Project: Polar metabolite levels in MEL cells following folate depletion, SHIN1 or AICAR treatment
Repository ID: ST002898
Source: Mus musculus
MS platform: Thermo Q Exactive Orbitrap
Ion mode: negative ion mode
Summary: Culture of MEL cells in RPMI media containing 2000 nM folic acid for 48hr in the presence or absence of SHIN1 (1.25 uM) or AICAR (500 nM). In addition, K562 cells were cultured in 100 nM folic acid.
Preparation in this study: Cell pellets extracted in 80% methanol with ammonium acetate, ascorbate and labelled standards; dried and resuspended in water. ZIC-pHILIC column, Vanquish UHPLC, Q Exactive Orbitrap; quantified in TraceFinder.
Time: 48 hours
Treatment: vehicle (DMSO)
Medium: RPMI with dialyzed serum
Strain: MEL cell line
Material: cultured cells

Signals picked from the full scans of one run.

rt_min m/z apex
1.83 673.483 7.9e4
1.83 749.501 7.9e4
1.83 830.593 7.8e4
1.83 260.946 6.9e4
1.83 279.127 6.1e4
1.86 227.201 4.9e5
1.86 303.144 4.9e5
1.86 299.259 1.7e5
1.86 447.134 1.3e5
1.86 436.244 1.1e5
1.86 297.243 8.7e4
1.86 155.144 7.5e4
1.86 415.343 6.6e4
1.86 269.212 6.5e4
1.88 239.059 7.8e5
1.88 205.159 3.8e5
1.88 223.028 2.5e5
1.88 277.144 1.9e5
1.88 269.131 1.6e5
1.88 248.079 1.6e5
1.88 291.124 1.2e5
1.88 240.058 1.1e5
1.88 259.118 1.0e5
1.88 524.299 9.8e4
1.88 279.160 9.8e4
1.88 241.055 8.4e4
1.90 309.025 5.6e5
1.90 168.989 3.2e5
1.90 297.146 2.7e5
1.90 341.161 1.3e5
1.90 212.979 9.0e4
1.90 437.239 8.4e4
1.90 213.186 8.2e4
1.90 285.134 7.3e4
1.93 199.170 6.8e5
1.93 219.175 2.3e5
1.93 299.201 1.3e5
1.93 221.154 1.0e5
1.93 271.227 9.6e4
1.93 221.131 7.3e4
1.93 236.096 6.6e4
1.95 193.090 3.4e5
1.95 522.283 9.7e4
1.95 267.160 7.5e4
1.95 463.089 7.4e4
1.98 599.320 4.1e5
1.98 185.154 4.0e5
1.98 407.083 1.9e5
1.98 268.046 1.2e5
1.98 211.134 9.2e4
1.98 313.181 8.0e4
1.98 447.095 7.8e4
1.98 464.314 7.5e4
1.98 621.306 7.3e4
1.98 481.749 7.0e4
1.98 239.096 7.0e4
1.98 197.154 6.5e4
1.98 517.083 6.1e4
2.00 282.207 4.2e5
2.00 582.341 3.6e5
2.00 242.030 3.5e5
2.00 597.304 3.2e5
2.00 253.144 2.4e5
2.00 496.267 2.3e5
2.00 584.357 2.1e5
2.00 435.095 2.1e5
2.00 807.597 2.0e5
2.00 226.181 1.6e5
2.00 282.025 1.5e5
2.00 700.531 1.3e5
2.00 571.289 1.1e5
2.00 435.251 9.9e4
2.00 467.278 8.5e4
2.00 763.564 8.1e4
2.00 209.154 8.0e4
2.00 436.283 7.8e4
2.00 619.290 6.1e4
2.02 556.326 7.6e5
2.02 254.030 4.6e5
2.02 214.035 3.9e5
2.02 498.289 2.8e5
2.02 263.139 2.0e5
2.02 273.025 2.0e5
2.02 331.030 1.3e5
2.02 478.293 1.2e5
2.02 709.612 1.1e5
2.02 310.056 9.5e4
2.02 153.092 7.7e4
2.02 183.139 6.6e4
2.02 833.613 6.6e4
2.02 329.233 6.5e4
2.02 377.072 6.5e4
2.02 295.202 6.4e4
2.05 166.040 6.1e5
2.05 149.009 4.0e5
2.05 361.150 1.9e5
2.05 155.108 1.7e5
2.05 315.196 1.7e5
2.05 433.079 1.6e5
2.05 409.236 1.4e5
2.05 554.310 1.2e5
2.05 197.049 1.1e5
2.05 268.191 9.9e4
2.05 452.278 9.3e4
2.05 482.756 9.3e4
2.05 227.038 8.8e4
2.05 296.041 8.2e4
2.05 481.246 7.7e4
2.05 568.362 6.5e4
2.07 243.014 9.4e5
2.07 333.091 3.7e5
2.07 192.049 3.2e5
2.07 255.014 2.1e5
2.07 176.071 1.1e5
2.07 177.092 9.9e4
2.07 251.030 9.2e4
2.07 229.046 6.2e4
2.10 313.129 2.3e5
2.10 273.061 2.1e5
2.10 316.031 1.9e5
2.10 542.345 1.7e5
2.10 313.056 1.4e5
2.10 201.113 1.1e5
2.10 397.236 1.1e5
2.10 221.081 1.1e5
2.10 237.080 9.8e4
2.10 434.095 9.2e4
2.10 169.123 9.1e4
2.10 282.073 9.0e4
2.10 173.118 8.6e4
2.10 411.068 6.8e4
2.12 209.056 8.8e5
2.12 285.025 8.7e5
2.12 210.040 5.6e5
2.12 174.040 4.0e5
2.12 240.160 3.3e5
2.12 114.019 3.2e5
2.12 211.024 2.6e5
2.12 281.041 2.5e5
2.12 239.092 2.4e5
2.12 125.012 2.4e5
2.12 353.210 1.8e5
2.12 230.066 1.4e5
2.12 329.176 1.4e5
2.12 333.207 1.3e5
2.12 98.996 1.2e5
2.12 402.067 9.3e4
2.12 451.089 9.0e4
2.12 373.041 9.0e4
2.12 441.262 7.2e4
2.12 293.188 6.9e4
2.12 808.602 6.7e4
2.12 528.293 6.6e4
2.12 304.039 6.5e4
2.14 319.118 5.6e5
2.14 270.061 4.6e5
2.14 238.035 3.6e5
2.14 283.191 2.9e5
2.14 309.183 2.0e5
2.14 314.015 1.9e5
2.14 370.107 1.3e5
2.14 391.052 9.0e4
2.14 228.065 7.9e4
2.14 83.014 7.7e4
2.14 246.120 7.2e4
2.17 72.993 8.6e5
2.17 133.014 6.4e5
2.17 151.113 5.5e5
2.17 227.019 4.1e5
2.17 195.102 3.8e5
2.17 465.105 3.1e5
2.17 423.095 2.5e5
2.17 141.092 2.2e5
2.17 305.051 1.3e5
2.17 276.072 1.2e5
2.17 347.062 1.1e5
2.17 239.103 1.0e5
2.17 229.134 1.0e5
2.17 139.076 8.3e4
2.17 471.261 7.6e4
2.19 173.009 8.6e5
2.19 225.051 6.9e5
2.19 515.084 6.3e5
2.19 203.019 4.6e5
2.19 198.040 3.8e5
2.19 448.307 2.9e5
2.19 275.040 2.4e5
2.19 593.062 2.1e5
2.19 131.035 2.0e5
2.19 284.041 1.7e5
2.19 514.088 1.6e5
2.19 328.067 1.4e5
2.19 331.191 1.3e5
2.19 185.118 9.3e4
2.19 400.088 7.2e4
2.22 264.998 8.2e5
2.22 265.157 5.6e5
2.22 249.160 3.4e5
2.22 113.061 2.9e5
2.22 481.100 2.3e5
